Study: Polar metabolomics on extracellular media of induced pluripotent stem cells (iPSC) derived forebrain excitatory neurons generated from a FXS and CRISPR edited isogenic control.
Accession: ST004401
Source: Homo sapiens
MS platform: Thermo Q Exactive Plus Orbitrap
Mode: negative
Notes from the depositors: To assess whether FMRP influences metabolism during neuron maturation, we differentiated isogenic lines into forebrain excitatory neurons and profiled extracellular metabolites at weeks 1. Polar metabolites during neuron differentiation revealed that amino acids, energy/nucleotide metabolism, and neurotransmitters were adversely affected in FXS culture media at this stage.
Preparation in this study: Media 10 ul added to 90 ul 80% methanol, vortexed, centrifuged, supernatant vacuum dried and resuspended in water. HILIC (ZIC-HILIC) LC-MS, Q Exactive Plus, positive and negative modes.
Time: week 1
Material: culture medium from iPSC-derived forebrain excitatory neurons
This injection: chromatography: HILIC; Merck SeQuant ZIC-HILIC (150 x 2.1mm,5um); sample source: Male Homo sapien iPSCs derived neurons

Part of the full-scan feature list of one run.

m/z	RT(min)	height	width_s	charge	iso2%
232.924	7.72	1.0e6	14	-	-
285.046	7.72	8.9e5	13	1	3
286.912	7.72	8.6e5	15	-	-
207.068	7.72	3.8e5	13	-	-
379.115	7.72	4.7e5	8	1	3
217.048	7.74	1.4e7	14	1	35
280.104	7.74	7.2e6	12	1	2
181.071	7.74	2.5e6	13	1	-
160.061	7.74	2.2e6	12	1	-
89.023	7.74	1.8e6	59	-	-
118.050	7.74	1.0e6	6	-	-
142.050	7.74	5.8e5	25	1	-
250.093	7.74	4.0e5	10	1	-
236.077	7.74	3.6e5	11	1	10
75.007	7.74	3.3e5	98	-	-
80.964	7.77	4.7e5	55	-	-
134.894	7.79	5.1e5	30	-	-
215.032	7.89	1.1e7	14	1	35
176.009	7.89	5.7e5	12	-	-
74.023	7.93	3.7e6	6	-	-
300.130	7.94	4.4e5	10	1	-
118.050	7.98	5.0e7	14	1	-
72.008	7.98	7.1e5	11	-	-
306.100	7.99	5.3e5	13	-	-
259.091	8.01	2.4e6	10	1	1
203.028	8.01	3.3e5	11	-	-
298.114	8.03	7.3e6	13	1	2
290.088	8.03	4.2e5	12	1	-
80.964	8.03	4.1e5	104	-	-
165.040	8.05	1.1e6	14	1	-
76.969	8.10	5.5e5	45	-	-
295.103	8.10	5.1e5	10	1	-
130.050	8.13	2.7e6	13	1	-
130.086	8.15	5.3e6	19	-	-
88.039	8.15	3.6e6	7	-	-
89.023	8.15	1.4e6	32	1	-
310.115	8.15	4.8e5	10	1	-
334.126	8.15	3.8e5	14	-	-
118.040	8.17	6.3e5	13	-	-
179.055	8.17	6.1e5	26	1	7
331.114	8.20	5.8e5	12	1	-
154.061	8.22	2.0e7	19	1	1
109.039	8.22	1.3e6	26	-	-
137.035	8.22	3.5e5	27	-	-
71.012	8.22	3.4e5	27	-	-
110.071	8.22	3.0e5	22	-	-
367.105	8.25	2.4e6	19	1	3
366.109	8.25	6.1e5	19	-	-
93.044	8.25	4.3e5	22	-	-
365.052	8.25	3.6e5	36	-	-
307.115	8.25	3.9e5	13	1	-
128.034	8.27	1.1e6	9	-	-
195.050	8.27	3.7e5	16	-	-
322.114	8.30	7.8e5	11	1	2
325.125	8.32	8.4e5	11	-	-
145.061	8.34	2.0e7	14	1	-
109.039	8.34	2.0e6	7	1	-
124.006	8.34	9.8e5	14	-	-
113.023	8.34	8.9e5	26	1	9
101.023	8.34	3.9e5	42	-	-
175.024	8.34	3.6e5	14	-	-
313.113	8.35	1.0e6	11	1	1
193.035	8.36	9.0e6	14	1	1
106.040	8.36	7.3e6	22	1	2
107.035	8.36	4.2e6	32	1	-
132.056	8.36	1.9e6	32	-	-
127.050	8.36	1.9e6	14	1	-
131.035	8.36	1.2e6	27	1	-
83.024	8.36	1.2e6	32	-	-
91.029	8.36	9.3e5	30	1	-
157.051	8.36	9.2e5	30	-	-
148.051	8.36	9.2e5	30	1	-
122.035	8.36	8.7e5	30	-	-
118.040	8.36	8.6e5	11	1	-
134.035	8.36	7.8e5	30	-	-
136.051	8.36	7.8e5	16	-	-
133.051	8.36	7.7e5	20	-	-
163.062	8.36	7.7e5	30	1	-
92.024	8.36	7.3e5	30	-	-
120.056	8.36	7.1e5	27	-	-
159.067	8.36	7.0e5	30	1	-
90.008	8.36	7.0e5	11	-	-
130.040	8.36	7.0e5	32	-	-
82.028	8.36	5.5e5	36	-	-
175.062	8.36	5.5e5	30	1	-
186.078	8.36	5.4e5	30	1	-
150.066	8.36	4.7e5	32	-	-
81.044	8.36	4.6e5	37	-	-
189.077	8.36	4.2e5	30	-	-
167.043	8.36	4.2e5	17	-	-
82.040	8.36	4.0e5	30	-	-
172.062	8.36	3.9e5	30	-	-
187.062	8.36	3.9e5	10	-	-
162.066	8.36	3.9e5	32	-	-
93.008	8.36	3.8e5	26	-	-
121.040	8.36	3.7e5	32	-	-
95.024	8.36	3.6e5	43	-	-
144.056	8.36	3.6e5	32	-	-
202.073	8.36	3.5e5	30	-	-
149.046	8.36	3.5e5	10	-	-
110.035	8.36	3.3e5	29	-	-
125.035	8.36	3.3e5	17	-	-
173.046	8.36	3.2e5	30	-	-
160.051	8.36	3.1e5	30	-	-
177.077	8.36	3.0e5	30	-	-
381.085	8.36	3.0e5	7	1	3
108.019	8.39	3.9e5	10	-	-
128.034	8.44	2.2e6	14	1	-
466.124	8.46	4.4e5	13	1	-
146.045	8.46	3.5e5	14	-	-
487.179	8.46	5.4e6	12	1	5
131.045	8.48	7.9e5	17	1	-
266.088	8.49	7.3e5	14	1	-
132.056	8.51	1.1e6	9	-	-
535.152	8.51	4.9e5	12	1	5
136.051	8.51	3.7e5	7	-	-
130.086	8.53	4.7e6	9	-	-
473.163	8.54	1.3e6	10	1	-
161.045	8.56	6.7e5	47	-	-
341.109	8.58	8.4e6	14	1	3
496.179	8.58	3.3e6	16	1	5
683.226	8.58	3.8e5	9	1	8
134.046	8.58	3.3e5	10	-	-
404.105	8.59	1.7e6	13	1	4
377.086	8.59	7.1e5	14	-	-
460.168	8.60	3.6e5	12	-	-
132.056	8.65	1.2e6	14	-	-
134.035	8.65	4.6e5	46	-	-
136.051	8.65	4.3e5	7	-	-
76.969	8.68	5.7e5	22	-	-
446.152	8.70	3.3e6	10	1	4
118.050	8.77	9.0e5	12	-	-
154.061	8.80	1.1e7	23	-	-
130.086	8.80	4.7e6	122	-	-
89.023	8.80	1.1e6	41	-	-
118.040	8.80	5.4e5	12	-	-
134.046	8.80	3.7e5	70	-	-
104.034	8.82	1.4e7	14	1	-
174.040	8.82	3.3e6	6	-	-
231.060	8.83	2.2e6	13	-	-
74.023	8.85	2.3e6	10	1	-
281.087	8.85	1.1e6	16	1	-
151.062	8.85	5.8e5	12	-	-
146.045	8.85	4.4e5	12	-	-
189.012	8.85	4.2e5	14	-	-
130.050	8.87	3.5e5	13	-	-
132.056	8.97	1.2e6	10	-	-
118.040	8.97	6.8e5	17	-	-
132.029	9.02	4.9e5	15	-	-
136.043	9.02	3.4e5	13	-	-
76.969	9.04	6.4e5	33	-	-
136.051	9.04	4.8e5	12	-	-
91.029	9.06	6.7e5	51	-	-
126.935	9.06	3.3e5	12	-	-
94.979	9.11	2.6e6	137	-	-
112.039	9.16	5.1e5	23	-	-
294.084	9.21	1.1e6	11	1	3
172.957	9.23	4.0e5	32	-	-
90.970	9.26	3.1e5	81	-	-
112.039	9.33	6.4e5	20	1	-
132.056	9.38	1.1e6	26	-	-
136.051	9.38	4.4e5	9	-	-
76.969	9.40	5.2e5	7	-	-
101.023	9.43	2.9e5	10	-	-
72.992	9.48	2.9e5	9	-	-
133.013	9.50	4.6e5	9	-	-
126.935	9.52	3.4e5	33	-	-
239.016	9.52	3.0e5	12	1	9
89.023	9.60	1.2e6	29	-	-
132.056	9.62	1.0e6	10	-	-
101.023	9.62	8.6e5	12	-	-
91.029	9.62	5.2e5	7	-	-
130.040	9.62	3.8e5	23	-	-
71.012	9.62	3.4e5	6	-	-
131.034	9.65	2.3e6	10	-	-
193.043	9.65	3.4e5	19	-	-
72.992	9.67	7.0e5	7	-	-
163.024	9.67	6.1e5	25	1	-
193.025	9.67	4.2e5	17	-	-
175.024	9.69	2.0e6	23	-	-
387.078	9.69	1.5e6	20	1	4
85.028	9.69	7.3e5	23	-	-
603.091	9.69	7.1e5	22	1	-
157.013	9.69	4.7e5	23	-	-
193.035	9.72	5.7e7	23	1	1
113.023	9.72	4.2e6	23	1	-
409.060	9.72	3.2e6	29	1	4
395.064	9.72	2.9e6	17	1	4
103.002	9.72	1.1e6	23	1	-
101.023	9.72	1.0e6	13	1	-
394.068	9.72	7.1e5	16	-	-
625.086	9.72	3.9e5	22	1	-
89.023	9.74	1.4e6	19	-	-
71.012	9.74	4.0e5	6	-	-
91.029	9.74	3.5e5	7	-	-
131.034	9.77	2.4e6	15	1	-
130.040	9.79	3.0e5	10	1	50
193.044	9.81	3.8e5	13	-	-
133.013	9.84	1.5e6	13	1	-
126.935	9.84	3.4e5	7	-	-
76.969	9.86	4.6e5	6	-	-
179.055	9.96	1.2e6	15	1	-
132.056	9.96	1.0e6	17	-	-
118.040	9.96	5.6e5	19	-	-
130.040	9.96	4.2e5	7	1	-
126.935	9.96	3.6e5	7	-	-
90.970	9.96	3.0e5	35	-	-
154.061	10.15	1.8e6	38	1	-
134.046	10.15	3.3e5	36	-	-
126.935	10.15	3.3e5	49	-	-
90.970	10.15	3.2e5	13	-	-
106.040	10.18	4.8e6	26	-	-
132.056	10.18	1.2e6	19	-	-
109.040	10.18	1.2e6	13	-	-
89.023	10.18	8.1e5	7	-	-
131.035	10.18	8.0e5	16	-	-
83.024	10.18	7.0e5	13	-	-
121.051	10.18	5.9e5	26	1	-
118.040	10.18	5.7e5	17	-	-
136.051	10.18	4.9e5	25	1	-
130.040	10.18	4.7e5	17	1	-
92.024	10.18	4.6e5	28	-	-
90.008	10.18	4.5e5	25	-	-
147.067	10.18	4.5e5	64	1	7
281.108	10.23	7.1e5	29	-	-
76.969	10.23	5.2e5	23	-	-
263.125	10.23	4.0e5	12	-	-
118.050	10.25	3.1e5	35	-	-
109.040	10.30	1.0e6	7	-	-
96.968	10.30	4.4e5	25	-	-
263.097	10.33	6.3e5	33	-	-
76.969	10.37	4.8e5	9	-	-
172.957	10.37	2.9e5	57	-	-
109.040	10.42	1.2e6	7	-	-
89.023	10.42	8.0e5	20	-	-
96.968	10.42	5.0e5	7	-	-
166.053	10.42	4.1e5	23	-	-
78.958	10.42	3.2e5	44	-	-
96.968	10.49	4.6e5	9	-	-
109.040	10.59	1.3e6	12	-	-
89.023	10.59	7.9e5	6	-	-
92.024	10.59	5.2e5	6	-	-
136.051	10.59	4.9e5	7	-	-
80.964	10.59	3.5e5	76	-	-
118.040	10.76	7.8e5	35	-	-
130.040	10.76	6.9e5	10	1	10
120.056	10.76	4.8e5	20	-	-
76.969	10.76	4.6e5	20	-	-
90.008	10.76	4.3e5	22	-	-
96.968	10.76	4.2e5	7	-	-
92.024	10.76	4.1e5	13	-	-
106.040	10.86	7.0e6	42	-	-
109.040	10.86	1.8e6	13	-	-
131.035	10.86	1.3e6	84	-	-
148.051	10.86	9.6e5	84	-	-
91.029	10.86	9.2e5	87	-	-
122.035	10.86	9.1e5	28	-	-
157.051	10.86	8.0e5	96	1	-
136.051	10.86	7.8e5	13	-	-
134.035	10.86	7.6e5	87	-	-
92.024	10.86	7.1e5	15	-	-
120.056	10.86	6.7e5	41	-	-
82.028	10.86	5.5e5	53	-	-
150.066	10.86	4.9e5	20	-	-
107.024	10.86	4.4e5	28	-	-
111.019	10.86	3.3e5	99	-	-
146.071	10.86	3.0e5	26	-	-
130.086	10.88	3.5e6	95	-	-
96.959	10.90	3.0e6	4	-	-
130.040	10.93	5.8e5	4	-	-
90.008	10.93	4.8e5	19	-	-
254.991	10.95	2.2e6	7	1	2
109.039	10.95	1.3e6	12	-	-
83.024	10.95	1.1e6	41	-	-
136.050	10.95	5.5e5	6	-	-
118.941	10.95	3.0e5	20	-	-
352.959	10.96	5.6e5	7	1	4
130.040	11.00	3.9e5	12	-	-
96.955	11.00	3.0e5	6	-	-
89.023	11.03	6.9e5	63	-	-
126.935	11.03	3.2e5	61	-	-
96.959	11.05	4.5e7	9	-	-
194.927	11.07	1.2e7	15	1	9
98.955	11.07	2.1e6	15	-	-
216.909	11.07	1.3e6	17	-	-
98.963	11.07	3.9e5	6	-	-
97.958	11.07	3.5e5	15	-	-
96.962	11.12	3.5e5	7	-	-
134.046	11.15	3.4e5	17	-	-
174.937	11.17	7.9e5	20	-	-
96.959	11.20	2.5e7	6	-	-
191.019	11.22	6.1e5	7	-	-
109.039	11.24	1.0e6	6	-	-
130.040	11.27	4.6e5	16	-	-
134.046	11.29	3.4e5	48	-	-
121.051	11.42	5.1e5	36	1	-
136.051	11.42	4.2e5	42	-	-
96.968	11.42	4.1e5	16	-	-
109.039	11.44	1.2e6	22	-	-
83.024	11.44	7.8e5	15	1	-
130.040	11.44	3.4e5	6	-	-
91.029	11.54	5.4e5	15	-	-
96.968	11.56	3.8e5	6	-	-
76.969	11.63	4.5e5	61	-	-
96.968	11.63	3.6e5	29	-	-
131.081	11.66	4.2e5	19	-	-
109.039	11.71	9.6e5	10	-	-
109.040	11.90	1.1e6	9	-	-
91.029	11.90	6.0e5	12	-	-
90.970	11.90	4.0e5	151	-	-
121.051	11.92	5.8e5	28	1	-
130.040	11.92	4.9e5	28	-	-
120.056	11.92	4.9e5	30	1	7
126.935	12.02	3.1e5	13	-	-
109.039	12.04	1.1e6	15	-	-
166.053	12.07	4.6e5	105	-	-
240.871	12.07	3.6e5	46	-	-
116.927	12.12	4.1e5	19	-	-
96.968	12.12	3.1e5	20	-	-
126.935	12.14	3.1e5	13	-	-
76.969	12.21	3.7e5	9	-	-
166.053	12.24	4.9e5	84	-	-
109.039	12.26	1.6e6	22	-	-
83.024	12.26	1.0e6	17	-	-
148.051	12.26	8.2e5	36	1	-
122.035	12.26	7.6e5	55	1	-
91.029	12.26	7.3e5	19	1	-
136.051	12.26	6.7e5	13	-	-
92.024	12.26	6.2e5	19	-	-
89.023	12.26	5.9e5	10	-	-
130.040	12.26	5.2e5	46	-	-
120.056	12.26	4.7e5	13	1	-
82.028	12.26	4.3e5	65	-	-
107.024	12.26	4.3e5	17	-	-
108.019	12.26	4.1e5	17	-	-
149.046	12.26	3.1e5	42	-	-
173.046	12.26	2.9e5	41	-	-
76.969	12.34	4.0e5	6	-	-
106.040	12.46	5.3e6	10	-	-
170.942	12.50	3.5e5	17	-	-
106.040	12.53	4.8e6	7	-	-
132.056	12.53	1.4e6	55	-	-
91.029	12.53	6.8e5	35	-	-
133.051	12.53	5.3e5	54	-	-
171.067	12.53	5.3e5	55	1	-
159.067	12.53	4.9e5	55	-	-
105.045	12.53	4.2e5	55	-	-
162.066	12.53	3.1e5	54	-	-
118.040	12.55	6.6e5	55	-	-
120.056	12.55	5.3e5	36	1	-
90.008	12.55	4.8e5	54	-	-
76.969	12.55	4.5e5	41	-	-
130.086	12.67	2.9e6	30	-	-
109.039	12.70	1.2e6	12	-	-
154.061	12.70	7.3e5	25	-	-
134.046	12.70	3.7e5	104	-	-
145.097	12.72	6.1e6	17	1	-
89.023	12.77	6.4e5	54	-	-
313.186	12.77	3.2e5	21	1	-
130.086	12.79	2.9e6	177	-	-
109.040	12.89	1.4e6	12	-	-
148.051	12.89	7.2e5	13	-	-
92.024	12.89	5.2e5	20	-	-
76.969	13.11	4.0e5	59	-	-
92.024	13.13	5.4e5	30	-	-
130.040	13.13	5.2e5	35	-	-
131.081	13.20	1.2e6	10	1	-
148.051	13.23	7.4e5	4	-	-
195.086	13.25	3.2e5	29	-	-
173.104	13.28	5.1e6	22	1	-
131.081	13.28	1.3e6	13	-	-
369.198	13.28	3.1e5	15	-	-
109.039	13.30	1.4e6	32	-	-
148.051	13.30	6.8e5	19	-	-
89.023	13.37	6.1e5	26	-	-
172.957	13.37	3.2e5	81	-	-
148.051	13.68	6.6e5	10	-	-
130.040	13.68	4.2e5	15	1	-
109.039	13.71	1.3e6	26	-	-
166.053	13.71	4.7e5	48	-	-
82.028	13.71	3.9e5	58	-	-
93.008	13.71	3.1e5	13	-	-
148.051	13.76	5.1e5	9	-	-
126.935	13.76	4.0e5	142	-	-
90.970	13.83	3.9e5	88	-	-
106.040	13.95	4.8e6	42	-	-
132.056	13.95	1.3e6	41	-	-
148.051	13.95	7.2e5	6	-	-
130.040	13.95	4.9e5	4	1	-
90.008	13.95	4.7e5	7	-	-
117.927	13.95	3.2e5	6	1	-
109.039	14.05	9.5e5	13	-	-
76.969	14.12	3.6e5	7	-	-
117.927	14.17	4.0e5	9	-	-
76.969	14.22	3.7e5	12	-	-
109.040	14.24	1.0e6	6	-	-
89.023	14.53	6.5e5	12	-	-
109.040	14.56	1.1e6	22	-	-
132.056	14.58	1.1e6	9	-	-
148.051	14.58	6.2e5	49	1	-
